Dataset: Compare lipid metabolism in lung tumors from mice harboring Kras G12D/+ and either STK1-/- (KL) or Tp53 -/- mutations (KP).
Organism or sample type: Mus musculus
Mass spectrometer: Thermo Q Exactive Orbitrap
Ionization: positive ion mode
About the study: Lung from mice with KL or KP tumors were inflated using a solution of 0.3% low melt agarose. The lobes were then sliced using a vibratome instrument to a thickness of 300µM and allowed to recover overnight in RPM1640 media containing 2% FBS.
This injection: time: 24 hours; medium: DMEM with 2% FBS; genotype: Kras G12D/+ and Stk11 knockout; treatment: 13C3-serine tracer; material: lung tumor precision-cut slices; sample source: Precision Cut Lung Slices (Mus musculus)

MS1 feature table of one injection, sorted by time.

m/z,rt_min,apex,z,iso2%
271.002,1.91,1.2e6,-,-
282.096,1.91,7.7e5,-,-
426.931,1.91,6.6e5,-,-
378.069,1.91,2.0e6,-,-
352.004,1.91,1.6e6,-,-
612.984,1.91,1.2e6,-,-
516.011,1.92,4.3e6,-,-
366.975,1.93,2.4e6,-,-
340.072,1.93,8.9e5,-,-
514.925,1.93,5.9e5,-,-
530.981,1.94,2.5e6,-,-
448.978,1.96,3.5e6,-,-
531.002,1.98,1.7e6,-,-
299.089,1.99,7.9e5,-,-
308.991,1.99,6.9e5,-,-
472.997,1.99,6.7e5,-,-
390.994,2.00,1.2e6,-,-
284.993,2.01,1.4e6,-,-
295.115,2.01,1.4e6,-,-
286.970,2.02,6.8e5,-,-
292.959,2.04,1.9e6,-,-
298.089,2.04,1.4e6,-,-
538.969,2.05,9.3e5,1,-
311.089,2.06,1.1e6,-,-
267.121,2.06,1.0e6,-,-
283.115,2.06,9.5e5,-,-
620.972,2.06,6.8e5,-,-
613.005,2.07,1.1e6,-,-
448.999,2.08,1.0e6,-,-
297.131,2.08,8.7e5,-,-
374.962,2.09,6.6e5,-,-
353.157,2.10,5.8e5,-,-
313.104,2.12,6.9e5,-,-
456.965,2.15,1.0e6,-,-
341.157,2.15,8.4e5,-,-
279.120,2.17,9.2e5,-,-
357.131,2.18,6.6e5,-,-
285.131,2.22,6.0e5,-,-
269.135,2.28,6.3e5,1,-
273.084,2.32,6.8e5,1,-
312.105,2.40,6.2e5,1,-
508.991,2.42,6.8e5,-,-
327.178,2.43,7.8e5,1,-
355.173,2.54,7.4e5,-,-
360.957,2.62,7.4e5,-,-
278.954,2.62,5.9e5,-,-
344.984,2.66,1.7e6,-,-
426.988,2.66,6.8e5,-,-
262.982,2.94,1.0e6,-,-
311.146,3.21,6.2e5,-,-
334.186,3.81,8.4e5,-,-
267.176,3.97,6.2e5,1,-
266.173,4.01,4.4e6,-,-
336.202,4.27,9.9e5,1,-
450.151,4.33,6.4e5,1,-
375.215,4.36,1.4e6,1,-
317.211,4.36,8.6e5,1,-
335.222,4.36,8.6e5,1,-
353.232,4.36,7.8e5,1,-
318.191,4.38,1.1e6,1,-
268.189,4.54,1.1e6,1,-
734.570,4.55,7.2e5,1,11
384.215,4.57,5.8e5,-,-
464.167,4.58,1.1e6,1,-
399.199,4.66,6.9e5,-,-
294.204,4.71,6.4e5,1,-
254.212,4.71,6.0e5,1,-
378.212,4.75,2.5e6,1,-
439.353,4.78,6.8e5,1,-
282.204,4.80,6.3e6,1,-
362.217,4.82,2.0e6,1,-
341.232,4.86,6.9e5,1,-
452.249,4.88,9.1e5,1,-
453.369,4.92,1.3e6,1,-
493.361,4.92,6.9e5,1,-
341.157,4.92,6.4e5,1,-
250.178,4.93,6.1e5,1,-
516.209,4.95,3.2e6,1,8
343.188,4.96,1.2e6,1,-
336.202,4.96,6.1e5,1,-
279.193,4.97,7.2e5,1,-
449.149,5.00,9.8e5,1,-
466.176,5.00,7.7e5,1,-
335.219,5.04,8.6e5,1,-
387.180,5.05,2.0e6,1,-
383.168,5.06,1.3e6,1,-
293.211,5.12,1.9e6,1,-
311.222,5.12,7.1e5,1,-
300.290,5.12,6.0e5,1,-
303.193,5.20,1.2e6,1,-
325.285,5.20,6.1e5,1,-
263.201,5.21,2.4e6,1,-
327.008,5.22,1.8e6,1,99
313.237,5.22,1.7e6,1,-
331.002,5.23,5.9e5,-,-
644.458,5.29,6.2e5,-,-
302.305,5.32,8.8e5,1,-
337.105,5.38,8.0e5,1,-
285.242,5.40,8.4e5,-,-
271.227,5.41,9.4e5,1,-
